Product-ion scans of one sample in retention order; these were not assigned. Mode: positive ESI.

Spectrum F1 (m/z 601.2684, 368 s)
# m/z, I
95.0875, 11
97.0699, 11
105.0403, 26
121.0727, 14
126.1245, 10
133.1092, 11
137.1024, 8
149.1037, 9
164.1233, 8
173.1037, 9
174.1490, 8
233.0951, 100
234.1004, 16
261.1800, 14
299.1433, 8
341.3249, 11
343.2093, 9
365.1654, 10
381.1201, 56
382.1288, 16
393.1948, 9
421.1553, 10
454.2666, 9
479.2013, 18
483.3122, 16
505.3793, 8
541.3412, 9
599.4719, 12

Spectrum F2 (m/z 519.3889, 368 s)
# m/z, I
102.0740, 18
133.0938, 18
171.1140, 29
183.1132, 18
184.0820, 20
208.1126, 19
213.1314, 18
223.1371, 21
225.1527, 19
245.1571, 60
249.1681, 24
251.1433, 22
303.2121, 21
311.2775, 25
312.2844, 19
345.2812, 19
359.2599, 19
369.2758, 18
402.8152, 18
417.2642, 19
459.2775, 20
461.8167, 19
481.3779, 19
482.3849, 25
516.4109, 24
516.9248, 20
517.3449, 100
517.4173, 84

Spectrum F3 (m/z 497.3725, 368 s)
# m/z, I
107.0946, 50
120.0860, 47
121.0773, 50
124.0848, 48
136.0961, 54
144.0790, 49
147.0950, 49
151.0992, 53
184.0832, 70
195.1571, 48
199.1123, 47
203.0658, 48
220.9118, 49
223.1441, 53
253.2737, 50
265.2742, 48
319.2404, 54
327.2523, 47
335.6839, 50
397.2430, 49
407.2817, 53
480.3799, 55
482.3707, 73
492.7540, 57
494.2870, 79
494.3604, 82
495.3221, 54
495.3668, 100

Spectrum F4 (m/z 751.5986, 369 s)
# m/z, I
85.9594, 31
113.0678, 32
121.1142, 30
125.1097, 33
140.0732, 32
163.1243, 32
184.0881, 42
185.1045, 38
219.1096, 32
221.1188, 37
227.1449, 100
283.0525, 30
297.1449, 30
305.1634, 30
333.2001, 33
351.2347, 55
365.2552, 36
389.1830, 31
437.2965, 29
452.7886, 33
479.3692, 29
505.3212, 52
565.3727, 36
578.4219, 31
703.5374, 35
747.4680, 30
748.4877, 40
749.5099, 73

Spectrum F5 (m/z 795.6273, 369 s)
# m/z, I
105.0916, 30
111.0868, 34
127.1180, 33
128.0749, 34
131.0952, 32
151.1293, 31
153.1090, 31
181.1332, 34
203.7919, 34
205.1429, 32
234.1021, 37
237.2037, 34
249.1260, 35
292.8584, 38
295.1634, 30
304.1825, 34
368.2295, 31
400.2826, 32
407.2656, 35
464.2558, 43
500.5004, 40
501.3238, 39
573.3560, 33
628.3807, 32
677.4462, 31
791.5291, 38
793.5210, 100
793.5512, 52

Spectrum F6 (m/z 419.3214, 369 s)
# m/z, I
93.0738, 73
99.0489, 85
107.0969, 69
136.9395, 73
140.9666, 69
142.0705, 92
143.0948, 71
144.1004, 73
153.0092, 77
155.0746, 76
157.0226, 71
174.1096, 74
195.1281, 69
199.1039, 76
200.0844, 94
207.1269, 76
208.1413, 87
217.2649, 76
219.0566, 77
220.1411, 81
222.1757, 73
268.1939, 81
279.1615, 85
289.1912, 84
294.1714, 100
322.3385, 76
332.2569, 74
377.1358, 85

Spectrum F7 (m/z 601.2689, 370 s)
# m/z, I
95.0808, 8
105.0347, 26
108.8851, 7
119.0838, 9
125.0981, 8
149.0588, 14
171.0384, 10
181.1092, 7
214.1772, 8
221.9942, 8
231.0601, 10
233.0782, 93
234.0851, 38
245.1884, 7
253.1259, 8
261.1086, 13
261.1436, 8
295.1821, 7
381.0937, 100
409.1271, 7
421.1258, 11
422.1220, 11
457.2545, 7
479.1705, 78
480.1731, 18
598.3640, 8
599.2521, 8
599.3622, 10

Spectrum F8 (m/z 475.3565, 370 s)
# m/z, I
122.9049, 39
135.1093, 34
144.0808, 40
149.1053, 34
149.1345, 37
156.1308, 34
168.1460, 43
175.0966, 39
189.1609, 35
191.0444, 35
195.0589, 36
195.1172, 38
199.1011, 36
205.1253, 35
209.2527, 34
265.1168, 34
287.2264, 36
323.1447, 43
335.2197, 39
336.7141, 39
351.2405, 35
377.2097, 38
398.1034, 37
410.3167, 34
416.2816, 44
470.1158, 37
473.2834, 100
473.3326, 68

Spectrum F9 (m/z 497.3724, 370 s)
# m/z, I
56.0531, 43
102.0649, 40
107.9224, 43
121.0951, 45
131.0802, 45
147.0847, 46
181.1279, 47
188.1121, 42
203.1111, 47
221.1299, 54
229.1317, 45
253.2528, 42
259.1003, 41
295.2247, 47
309.2001, 41
337.2762, 59
377.2213, 48
391.2139, 42
414.2413, 43
463.3496, 61
479.3792, 58
481.3542, 52
492.4782, 42
494.3145, 47
494.8006, 45
495.2720, 51
495.3297, 100
495.3622, 42

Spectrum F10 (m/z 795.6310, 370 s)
# m/z, I
121.0995, 49
125.0581, 37
152.0800, 38
183.1568, 37
184.0750, 43
190.1220, 64
191.1040, 66
195.0849, 56
235.1579, 45
253.1516, 37
267.1168, 56
277.1406, 40
366.1613, 38
383.3794, 39
415.2294, 40
451.2265, 38
455.2780, 60
459.1813, 40
504.5217, 37
567.3228, 37
653.3390, 62
674.3292, 40
679.3681, 38
734.4578, 42
771.4249, 39
793.4384, 60
793.4792, 100
793.5184, 44

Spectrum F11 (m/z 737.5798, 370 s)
# m/z, I
58.0158, 24
123.0814, 23
126.1045, 28
151.1159, 23
178.1509, 25
184.0741, 30
227.1276, 37
305.1737, 43
351.2070, 24
365.1847, 30
401.2639, 23
416.6895, 24
421.2441, 41
435.2390, 29
463.3263, 24
481.3535, 29
507.3116, 25
549.3427, 34
550.3091, 30
587.3852, 32
589.3628, 25
620.3382, 31
633.3561, 32
667.4069, 29
715.0967, 23
718.4294, 26
734.4239, 23
735.4412, 100

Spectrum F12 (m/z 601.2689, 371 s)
# m/z, I
105.0406, 20
131.0940, 5
149.0712, 5
150.0782, 4
157.0342, 6
159.1270, 4
163.0807, 5
233.0935, 100
234.0966, 11
261.1281, 6
269.2226, 5
296.2972, 4
305.2231, 6
320.2551, 6
381.1190, 81
382.1260, 13
383.1282, 11
409.1487, 4
410.1375, 6
415.2685, 4
421.1602, 5
433.2407, 5
443.3949, 4
479.1993, 49
480.2031, 7
563.8948, 5
599.3250, 5
599.3761, 8

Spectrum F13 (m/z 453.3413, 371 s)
# m/z, I
102.0715, 49
107.0902, 38
113.1095, 44
128.9670, 35
133.0961, 40
172.1098, 35
177.1271, 63
185.1008, 37
188.1188, 43
201.1761, 56
203.1270, 35
217.1348, 35
230.1260, 37
233.2102, 44
249.1278, 42
310.3576, 40
319.2452, 43
321.2559, 37
324.8515, 39
355.1913, 37
378.3396, 36
378.8310, 38
396.2981, 41
438.4093, 43
444.9875, 43
450.3191, 50
450.3986, 47
451.3367, 100

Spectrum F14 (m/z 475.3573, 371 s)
# m/z, I
75.0421, 25
107.1025, 19
133.0939, 20
135.1227, 20
142.9823, 18
149.1466, 21
169.1278, 20
173.1064, 18
173.1261, 20
179.1166, 20
195.1145, 26
209.1322, 19
221.1057, 21
221.1619, 19
225.1187, 18
243.1564, 22
253.1521, 20
293.2347, 29
309.2726, 19
317.1806, 19
339.1669, 18
415.2279, 19
415.3252, 19
441.3747, 31
443.9311, 19
472.8277, 27
473.3192, 37
473.3738, 100

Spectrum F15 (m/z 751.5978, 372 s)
# m/z, I
147.1232, 48
149.1490, 46
157.1065, 66
160.1043, 41
163.1172, 39
171.1094, 42
194.1273, 49
197.1462, 41
199.8077, 37
207.1200, 37
223.1745, 37
227.1611, 42
232.1213, 39
250.9359, 39
251.1460, 42
261.2718, 44
269.1280, 46
293.0985, 38
317.1900, 38
456.2627, 39
561.3848, 60
566.4362, 41
635.4658, 39
731.4763, 46
733.5376, 39
748.4991, 67
749.4955, 100
749.5516, 70

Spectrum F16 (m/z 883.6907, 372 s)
# m/z, I
135.1343, 38
159.0918, 35
167.1167, 35
171.1133, 40
181.0487, 35
187.1689, 36
190.1481, 47
205.1044, 34
209.1512, 36
233.1404, 33
239.2773, 37
261.1721, 39
391.2874, 43
397.2487, 35
401.2500, 33
423.2417, 33
452.3082, 52
495.3149, 34
521.2761, 35
535.3263, 43
539.3043, 35
611.3673, 61
682.4127, 36
822.3745, 35
879.4512, 33
880.5768, 51
881.5602, 100
881.6401, 75

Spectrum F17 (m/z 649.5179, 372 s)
# m/z, I
105.0764, 67
109.0790, 28
125.1042, 25
128.1440, 20
131.0940, 38
133.1099, 21
163.0923, 35
184.0832, 28
195.1326, 24
202.1391, 24
214.0892, 22
227.1490, 26
287.2585, 21
306.2062, 21
331.1959, 24
345.2264, 20
365.2190, 21
389.3034, 22
444.7820, 20
451.2810, 38
457.7931, 20
486.6521, 20
549.3757, 21
551.3876, 23
604.4232, 21
646.3619, 31
646.4686, 44
647.4597, 100

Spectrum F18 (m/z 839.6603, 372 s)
# m/z, I
96.0921, 62
125.1052, 64
165.1020, 77
171.1123, 66
184.0832, 88
229.1765, 100
280.2207, 67
317.2320, 62
345.2587, 64
363.2756, 71
369.2506, 70
419.7419, 63
455.3495, 72
484.9424, 68
507.4437, 71
511.3672, 81
512.3157, 62
534.4153, 68
582.9106, 60
762.0582, 60
783.4789, 76
835.4963, 86
836.1346, 76
836.5279, 100
836.5858, 60
837.4780, 97
837.5378, 72
838.0199, 71

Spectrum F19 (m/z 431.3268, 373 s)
# m/z, I
48.0025, 37
118.0887, 34
121.0722, 40
133.1121, 37
146.1114, 32
160.1279, 33
161.1451, 35
173.1405, 33
184.1333, 32
185.1431, 42
193.2067, 47
227.2269, 35
252.2036, 35
257.1926, 34
289.1624, 35
295.2334, 34
311.3150, 35
312.3236, 41
312.9095, 33
321.1630, 33
327.8258, 37
351.2065, 36
387.2077, 35
394.3858, 36
411.3917, 71
428.4108, 71
428.7964, 35
429.3421, 100

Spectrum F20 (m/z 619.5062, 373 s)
# m/z, I
98.0691, 35
105.0808, 42
120.0199, 40
121.1116, 47
133.1098, 91
145.1099, 45
167.1165, 35
169.0993, 36
171.1143, 36
184.0848, 45
191.1229, 58
222.1447, 42
227.0770, 40
227.1537, 43
277.1947, 50
319.2436, 97
331.2130, 57
348.2098, 48
365.1390, 36
396.2345, 36
435.2690, 45
459.5347, 42
532.9590, 38
561.3594, 38
599.4999, 40
603.4650, 47
615.6852, 36
617.4353, 100

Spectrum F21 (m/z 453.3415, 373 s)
# m/z, I
89.9799, 40
103.0562, 41
107.0901, 50
123.1201, 43
125.1007, 55
161.1400, 49
182.1446, 41
183.0905, 52
205.0929, 45
220.2017, 46
230.1047, 52
241.2159, 42
243.1625, 43
245.2881, 50
254.1496, 44
255.2318, 54
266.1640, 42
269.2354, 48
301.1121, 40
340.7433, 54
352.2066, 45
361.8367, 46
365.3670, 47
391.3098, 42
411.3336, 43
425.2846, 42
451.2841, 70
451.3325, 100

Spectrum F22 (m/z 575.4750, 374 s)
# m/z, I
105.0709, 38
159.1089, 43
169.0443, 38
184.1294, 39
197.0522, 37
199.1598, 40
200.0757, 35
227.1271, 58
235.1329, 36
242.1182, 36
259.1087, 42
264.0292, 36
279.1602, 42
305.1775, 35
313.1494, 35
313.2163, 41
331.1757, 40
363.2336, 56
365.9781, 35
385.2501, 51
396.9293, 38
417.2574, 37
485.0903, 39
533.1721, 42
547.7803, 36
568.2744, 38
573.3266, 68
573.3911, 100

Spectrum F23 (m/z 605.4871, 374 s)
# m/z, I
54.9449, 27
119.0880, 26
121.1037, 28
123.0614, 29
125.0636, 27
131.9017, 26
133.0965, 26
165.0964, 42
189.1298, 50
209.0742, 28
213.1277, 27
231.1708, 29
249.1867, 28
263.1801, 26
267.1252, 29
308.0713, 26
317.2093, 27
321.1682, 39
321.2390, 26
322.2334, 40
336.1971, 27
378.2025, 29
417.2712, 41
435.2358, 30
537.2434, 28
563.3482, 30
567.3260, 27
603.3875, 100

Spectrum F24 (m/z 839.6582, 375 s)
# m/z, I
145.0992, 55
153.0918, 71
173.0974, 53
175.1062, 46
179.1101, 45
227.1282, 86
235.0691, 47
238.1769, 50
241.1864, 63
245.1631, 45
271.1529, 47
295.1574, 71
305.0955, 59
317.2341, 51
347.1395, 47
365.2275, 46
375.1420, 45
392.2485, 46
515.3519, 55
541.3213, 64
542.3162, 64
543.3215, 66
581.4011, 47
703.4396, 59
769.3542, 47
819.5397, 68
835.4099, 47
837.5145, 100

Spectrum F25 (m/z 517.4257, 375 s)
# m/z, I
97.0688, 11
119.0857, 11
131.0990, 12
140.8975, 11
151.1205, 11
155.1110, 12
159.1239, 12
163.1170, 15
176.9794, 11
183.1107, 12
195.0974, 12
209.1157, 13
216.9826, 13
261.1419, 12
269.1851, 12
310.1443, 13
329.1377, 13
346.2083, 13
351.2250, 14
413.0758, 12
417.3181, 11
431.2316, 12
475.3118, 13
483.2873, 12
497.3175, 12
514.3545, 16
515.3279, 18
515.3694, 100

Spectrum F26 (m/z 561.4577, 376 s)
# m/z, I
87.0351, 44
133.0996, 48
135.1160, 45
139.1679, 56
145.0992, 61
165.1857, 45
172.0931, 48
189.1687, 45
193.1194, 45
209.1201, 51
217.1086, 45
225.1067, 44
226.1222, 56
228.1001, 44
267.1587, 58
279.1463, 47
321.2808, 48
333.1991, 71
346.2897, 46
357.2310, 46
385.2733, 47
456.6996, 54
499.3512, 48
515.3020, 50
545.3765, 73
547.3828, 50
559.3441, 54
559.3708, 100

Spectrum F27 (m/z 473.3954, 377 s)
# m/z, I
48.9158, 55
107.0851, 56
119.0880, 93
133.0589, 67
141.0462, 61
150.1023, 73
157.0637, 100
167.0721, 56
177.1178, 59
183.0838, 56
193.1201, 72
205.1181, 61
207.0633, 61
211.0049, 57
217.1233, 84
249.1018, 57
265.2648, 58
275.6936, 58
295.1490, 66
310.2039, 58
359.1776, 67
365.8030, 63
375.2843, 57
452.2146, 56
459.2700, 67
471.2649, 63
471.3153, 56
471.3489, 64

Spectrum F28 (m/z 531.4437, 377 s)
# m/z, I
45.9469, 36
96.0916, 29
109.1079, 43
113.0956, 29
160.1163, 28
171.1163, 29
185.1290, 30
189.0785, 33
195.1169, 30
201.1543, 29
203.0710, 32
215.1033, 28
249.1426, 28
275.8059, 29
296.6781, 29
319.2226, 33
339.1737, 29
339.2506, 37
351.2026, 29
387.2456, 33
395.1997, 31
415.2788, 38
473.3109, 34
473.3539, 52
500.5623, 31
513.3561, 52
529.3353, 100
529.3741, 50

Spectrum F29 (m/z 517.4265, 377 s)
# m/z, I
107.0842, 32
159.1164, 38
164.1140, 31
171.0772, 28
191.0853, 29
195.0697, 26
219.1527, 32
222.1508, 30
227.1282, 33
230.1046, 27
251.1933, 29
257.1469, 28
267.8133, 31
286.7375, 28
295.2276, 27
329.2675, 35
332.1750, 29
353.2664, 27
371.1546, 29
380.1771, 27
383.2311, 29
403.2533, 29
417.2653, 27
447.3153, 34
462.5145, 28
471.3446, 28
515.2906, 36
515.3730, 100

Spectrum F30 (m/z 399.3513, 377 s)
# m/z, I
95.0477, 42
107.0810, 37
109.1008, 38
121.0664, 40
126.9834, 40
145.0728, 45
152.0772, 39
153.1409, 42
157.1068, 36
166.0225, 44
171.1189, 38
179.1399, 44
198.1339, 42
203.1390, 42
205.1591, 37
219.0644, 42
227.0681, 38
227.1850, 37
233.2342, 42
243.1371, 50
243.2054, 42
267.1238, 38
267.1986, 48
281.1784, 44
311.2900, 51
332.2983, 46
350.1711, 37
397.2976, 100

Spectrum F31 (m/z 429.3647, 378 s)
# m/z, I
101.9402, 55
117.0654, 55
121.0249, 54
130.0469, 57
143.0822, 52
145.0536, 60
145.1015, 100
149.1379, 58
157.1035, 65
158.1053, 62
167.1518, 61
173.0910, 58
181.1016, 52
187.1067, 52
199.1260, 63
221.7716, 63
227.1071, 60
235.1656, 53
237.0825, 58
255.1800, 64
279.0052, 52
312.3335, 54
315.2077, 53
320.1199, 52
342.2863, 61
351.7208, 68
366.3585, 52
394.8084, 54

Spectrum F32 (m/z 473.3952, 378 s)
# m/z, I
75.9632, 65
78.9064, 56
93.0719, 56
107.0835, 60
119.0812, 57
130.0696, 72
144.1002, 65
145.0249, 77
145.0618, 74
158.0721, 57
163.1297, 56
172.1114, 67
187.1421, 100
191.1938, 60
193.1663, 65
199.0699, 66
201.0866, 57
202.1681, 68
206.1230, 56
239.1291, 59
274.2493, 57
281.1418, 67
307.1957, 60
309.1996, 60
319.3235, 59
345.7533, 59
471.2847, 83
471.3496, 60

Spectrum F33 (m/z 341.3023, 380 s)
# m/z, I
69.9003, 62
91.0544, 70
93.0692, 57
105.0314, 75
118.0401, 83
130.0743, 52
133.0416, 70
137.0975, 63
163.0756, 80
172.1195, 70
180.0877, 67
192.0765, 58
199.0618, 57
226.2153, 63
227.1054, 100
231.1620, 72
232.0668, 65
253.0819, 68
256.1248, 63
261.1006, 57
293.1987, 72
296.2985, 75
308.2602, 50
315.7416, 88
319.1925, 72
321.2065, 67
338.0838, 47

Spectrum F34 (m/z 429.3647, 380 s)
# m/z, I
93.0730, 70
112.9795, 64
143.0253, 91
147.1224, 88
157.0839, 70
159.1141, 65
167.1135, 100
185.1267, 62
186.0477, 71
186.0667, 59
186.1372, 61
187.1098, 71
188.1012, 61
189.0886, 80
221.1417, 93
233.1526, 64
247.0789, 64
247.2477, 74
273.1674, 77
273.3285, 62
307.2451, 78
309.1756, 61
317.2061, 61
321.8947, 81
347.3791, 62
364.2910, 70
410.3409, 72
415.2699, 70

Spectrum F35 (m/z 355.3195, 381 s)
# m/z, I
52.9832, 46
105.0314, 68
105.0783, 61
123.0308, 46
135.1211, 93
144.1263, 89
149.1322, 61
155.0991, 83
171.0570, 68
178.1140, 46
179.0361, 61
179.0600, 78
181.0586, 59
182.1171, 76
182.1519, 100
201.1380, 54
210.1889, 67
217.0829, 98
221.1331, 63
239.1606, 76
249.7935, 65
262.1913, 81
263.0775, 81
272.2090, 54
288.1544, 65
296.2373, 52
303.1947, 85
340.3513, 67

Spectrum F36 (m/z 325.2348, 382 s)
# m/z, I
95.0984, 19
105.0736, 35
110.9219, 16
114.9709, 20
131.0788, 15
152.9888, 16
167.0707, 17
170.9789, 14
176.0815, 16
176.9190, 19
181.1655, 18
185.0159, 32
186.0967, 14
187.1153, 17
189.1200, 20
191.1710, 20
193.1585, 14
203.0007, 14
221.1921, 15
261.0879, 17
267.0855, 21
268.0841, 16
269.0357, 17
269.1352, 100
282.1236, 16
306.1692, 20
307.1268, 21
310.3027, 14

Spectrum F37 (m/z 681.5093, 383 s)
# m/z, I
100.9810, 20
119.0832, 28
123.0805, 19
133.1037, 20
171.1011, 41
174.0949, 18
184.0749, 100
185.1268, 19
209.0815, 18
261.1747, 18
325.1995, 37
326.1967, 22
343.2800, 18
376.2437, 44
377.2390, 22
412.0993, 18
429.0428, 21
435.3139, 19
437.0291, 20
475.3037, 21
477.3571, 20
493.3276, 25
494.3154, 22
495.3540, 24
663.4228, 20
677.4786, 44
678.4905, 60
679.4455, 63

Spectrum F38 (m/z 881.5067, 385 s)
# m/z, I
123.0762, 26
125.0963, 26
156.0936, 29
167.0879, 29
175.1091, 31
179.1024, 26
251.1245, 37
307.1528, 24
355.2858, 56
356.2785, 28
379.0620, 27
380.1678, 33
381.1850, 33
453.2075, 100
454.2433, 23
455.2217, 26
462.2845, 27
463.3092, 25
525.2323, 67
526.2316, 30
654.4426, 24
695.4416, 27
737.3716, 34
809.3924, 76
810.3995, 40
811.4049, 23
879.5605, 29
881.5178, 34

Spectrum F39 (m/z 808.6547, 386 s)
# m/z, I
57.9401, 4
113.0070, 4
117.0699, 4
125.0013, 7
131.0947, 4
133.0692, 4
133.1013, 4
160.8522, 4
169.0911, 5
184.0732, 100
185.0762, 15
186.0755, 4
189.0935, 4
245.1542, 5
278.1528, 4
337.2060, 4
355.2807, 4
501.7652, 4
513.3503, 4
637.4515, 4
790.5633, 5
791.4943, 4
791.5627, 4
804.5273, 4
805.5115, 4
806.4698, 7
806.4855, 6
806.5067, 4

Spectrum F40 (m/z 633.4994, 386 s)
# m/z, I
97.1159, 41
102.0910, 33
107.0847, 46
125.0593, 28
133.1013, 33
143.0333, 30
172.0817, 29
179.0704, 39
191.1076, 31
207.1552, 29
219.1383, 29
246.1264, 31
313.1498, 31
317.1740, 100
319.1623, 30
321.2350, 39
333.2383, 50
335.1808, 46
339.2386, 45
350.2610, 29
381.3262, 29
514.3621, 30
515.3163, 40
526.7729, 34
595.1118, 31
631.3745, 55
631.4145, 80
631.4799, 29

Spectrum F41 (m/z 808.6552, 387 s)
# m/z, I
111.0852, 3
125.0012, 11
141.1244, 4
143.0776, 3
149.0980, 4
184.0747, 100
184.1011, 6
185.0751, 12
193.1224, 3
215.0744, 4
217.1646, 3
261.1873, 4
276.1928, 4
322.1766, 3
355.2787, 7
365.1384, 4
391.2138, 4
468.3195, 4
496.3348, 4
519.3271, 3
549.4254, 5
564.3851, 3
748.3751, 4
754.5265, 4
790.5390, 6
805.4826, 5
805.5224, 7
806.4797, 4

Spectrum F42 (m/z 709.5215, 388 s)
# m/z, I
97.1001, 3
119.0848, 4
121.1020, 4
131.0704, 3
159.1367, 4
171.1097, 4
184.0759, 5
191.1104, 3
211.0959, 6
215.0919, 4
227.1281, 5
234.1374, 5
245.1553, 3
355.2869, 6
365.1354, 3
381.2175, 3
419.2058, 4
438.2214, 4
452.2323, 4
463.7691, 3
515.8311, 3
519.3310, 4
521.3378, 9
523.3041, 3
626.0208, 3
650.3790, 3
685.4561, 3
707.4899, 100

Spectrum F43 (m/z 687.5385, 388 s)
# m/z, I
107.0830, 33
125.0980, 41
135.1146, 29
139.1118, 31
161.0994, 22
171.0993, 42
184.0704, 26
223.0955, 27
227.1330, 50
250.1296, 36
314.3015, 22
333.1634, 26
339.2384, 22
355.2795, 32
398.2303, 51
415.2305, 25
416.2339, 27
419.2428, 30
481.3557, 37
482.3544, 33
485.3317, 26
499.3198, 22
501.3643, 36
539.3478, 27
651.4438, 22
683.4435, 22
684.4135, 31
685.4287, 100

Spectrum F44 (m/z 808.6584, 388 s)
# m/z, I
83.9610, 6
105.0679, 9
107.0564, 6
119.0924, 6
147.1136, 6
161.0968, 8
181.9344, 7
184.0728, 100
185.0773, 13
211.1642, 6
231.8518, 6
233.1435, 9
279.0754, 6
329.2897, 6
355.2874, 7
369.1849, 10
387.2045, 6
394.8328, 6
441.2249, 6
488.3723, 6
497.3561, 8
550.3157, 6
563.3393, 7
650.4261, 11
791.5645, 7
805.4912, 11
806.4718, 9
806.5437, 10

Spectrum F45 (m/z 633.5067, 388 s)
# m/z, I
107.0852, 27
119.0837, 35
135.1139, 69
143.0681, 28
145.0985, 38
147.1160, 34
149.0567, 32
196.1196, 32
199.1123, 28
205.1339, 29
211.0977, 30
217.1470, 30
226.1586, 41
264.2460, 28
317.1741, 81
318.1711, 42
321.2599, 30
325.3862, 28
421.2974, 30
425.2901, 28
425.3229, 27
445.3036, 26
472.3475, 31
577.3270, 27
591.4549, 34
630.2419, 45
631.2352, 50
631.4098, 100

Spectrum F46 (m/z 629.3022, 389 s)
# m/z, I
105.0705, 22
109.0657, 22
123.0836, 23
145.0970, 37
157.1015, 36
159.1151, 33
163.0727, 30
175.1485, 28
175.1696, 23
212.0957, 24
249.1053, 27
257.1729, 32
261.1106, 46
263.1191, 29
266.1566, 22
278.2025, 24
317.1719, 31
318.1793, 33
333.2383, 26
345.2032, 23
353.1811, 22
409.1224, 100
410.1295, 28
417.2448, 23
450.1668, 31
475.2648, 26
507.2042, 31
627.3375, 23

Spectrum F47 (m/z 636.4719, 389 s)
# m/z, I
105.8951, 22
183.1137, 22
187.1157, 23
209.1578, 22
219.1854, 23
246.1920, 25
250.2679, 24
293.2293, 25
301.6899, 23
317.1706, 44
325.2078, 28
337.1024, 33
354.7336, 27
380.3445, 26
393.3137, 47
445.3309, 23
447.2754, 28
449.3444, 23
451.3266, 25
467.3330, 27
508.2715, 23
513.3681, 33
621.3954, 34
633.3210, 59
633.4302, 93
634.3637, 62
634.4387, 100
634.8943, 22

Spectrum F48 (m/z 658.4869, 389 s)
# m/z, I
97.1017, 29
117.0715, 31
155.1459, 41
161.1336, 46
167.1050, 100
227.1265, 47
305.1724, 36
313.1357, 30
327.2524, 32
329.1129, 31
345.2036, 40
370.2401, 29
387.2367, 92
391.2531, 37
433.2457, 42
453.3527, 37
471.3075, 33
473.3555, 46
487.3094, 34
517.3044, 34
623.4554, 70
643.4281, 34
655.3817, 31
655.4272, 32
655.4377, 59
655.5212, 33
656.3624, 55
656.4543, 30

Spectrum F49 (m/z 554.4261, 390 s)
# m/z, I
71.9636, 14
133.1036, 14
137.0602, 17
167.0724, 15
188.1039, 18
209.0629, 14
219.1295, 16
261.1511, 14
265.1413, 25
269.1725, 14
287.2702, 14
290.7759, 15
301.1237, 14
319.2185, 30
321.2213, 15
325.2104, 17
395.2576, 20
407.3092, 14
415.2456, 14
427.2155, 17
456.7386, 15
479.7492, 15
497.4004, 14
505.9072, 15
519.5094, 16
551.3488, 100
552.3499, 57
552.4057, 26

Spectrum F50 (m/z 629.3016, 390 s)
# m/z, I
65.9880, 22
97.1061, 22
119.0844, 29
121.1000, 28
142.9396, 23
147.1169, 34
163.0741, 38
171.1113, 47
173.1266, 31
253.2432, 26
261.1106, 100
262.1056, 22
273.1739, 26
287.0860, 27
315.2010, 23
317.1755, 95
335.1867, 24
349.1936, 22
363.2256, 25
377.2443, 29
409.1272, 72
410.1287, 38
433.2745, 23
435.2512, 25
507.2028, 30
592.3826, 22
627.3864, 28
627.4548, 34

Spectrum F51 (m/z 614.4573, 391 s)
# m/z, I
81.0637, 47
102.0657, 48
107.0873, 78
138.0654, 45
149.1295, 46
159.1216, 78
171.1061, 60
189.1936, 53
192.8268, 47
223.1986, 63
244.1276, 47
266.1079, 49
279.2049, 51
307.1299, 47
311.1892, 50
321.1702, 47
345.2177, 46
365.1355, 58
425.3405, 46
445.2480, 72
520.4297, 46
581.2370, 46
611.3649, 59
611.3870, 69
611.3976, 88
611.7330, 59
612.2964, 100
612.3936, 82

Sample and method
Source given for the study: LapTop
Mass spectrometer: maXis
Study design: 47 runs from 96-well plate positions, measured on a maXis instrument.
Study: LapTop v2
